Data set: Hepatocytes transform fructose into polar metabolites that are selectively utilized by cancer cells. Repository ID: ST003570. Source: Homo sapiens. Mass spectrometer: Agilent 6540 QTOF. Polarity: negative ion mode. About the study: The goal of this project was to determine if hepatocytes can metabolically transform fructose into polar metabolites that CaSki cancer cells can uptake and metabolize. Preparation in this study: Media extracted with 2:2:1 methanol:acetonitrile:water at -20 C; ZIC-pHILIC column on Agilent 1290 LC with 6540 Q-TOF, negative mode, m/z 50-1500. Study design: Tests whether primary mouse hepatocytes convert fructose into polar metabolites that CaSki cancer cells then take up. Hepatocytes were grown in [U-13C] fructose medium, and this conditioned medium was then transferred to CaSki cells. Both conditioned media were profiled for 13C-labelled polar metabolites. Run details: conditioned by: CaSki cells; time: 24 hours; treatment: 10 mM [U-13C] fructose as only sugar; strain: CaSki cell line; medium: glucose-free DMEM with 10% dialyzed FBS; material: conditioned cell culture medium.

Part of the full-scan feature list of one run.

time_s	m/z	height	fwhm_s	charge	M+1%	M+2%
1268	111.003	6.7e2	10	-	-	-
1269	1038.658	8.6e2	4	-	-	-
1269	1037.157	8.6e2	11	-	-	-
1269	1182.622	8.3e2	36	-	-	-
1269	817.405	7.5e2	15	-	-	-
1269	61.058	7.0e2	32	-	-	-
1269	1301.820	6.0e2	10	-	-	-
1270	746.759	8.5e2	7	-	-	-
1270	993.989	6.7e2	15	-	-	-
1270	149.006	6.0e2	8	-	-	-
1271	430.854	7.0e2	5	-	-	-
1271	203.992	6.6e2	7	-	-	-
1271	1226.614	6.5e2	11	-	-	-
1271	732.437	5.9e2	9	-	-	-
1272	194.993	1.6e3	22	-	-	-
1272	696.773	1.2e3	17	-	-	-
1272	112.987	1.1e3	24	-	-	-
1272	878.216	1.1e3	36	-	-	-
1272	931.014	1.1e3	8	-	-	-
1272	1036.981	8.5e2	13	-	-	-
1272	203.989	7.7e2	55	-	-	-
1272	754.424	7.3e2	21	3	95	-
1272	655.293	6.6e2	7	-	-	-
1273	96.984	1.4e3	7	-	-	-
1273	186.974	1.1e3	15	-	-	-
1273	426.847	9.3e2	18	-	-	-
1273	134.974	8.1e2	24	-	-	-
1273	1184.603	5.9e2	7	-	-	-
1274	348.038	1.6e3	13	-	-	-
1274	772.752	1.2e3	71	-	-	-
1274	580.818	9.6e2	51	-	-	-
1274	860.391	7.2e2	12	-	-	-
1274	311.167	6.1e2	9	-	-	-
1274	1222.619	5.4e2	10	-	-	-
1275	1001.346	1.1e3	9	-	-	-
1275	760.764	1.0e3	55	-	-	-
1275	866.726	9.1e2	48	-	-	-
1275	180.990	6.9e2	16	-	-	-
1275	1072.319	6.9e2	20	-	-	-
1275	838.388	6.7e2	6	-	-	-
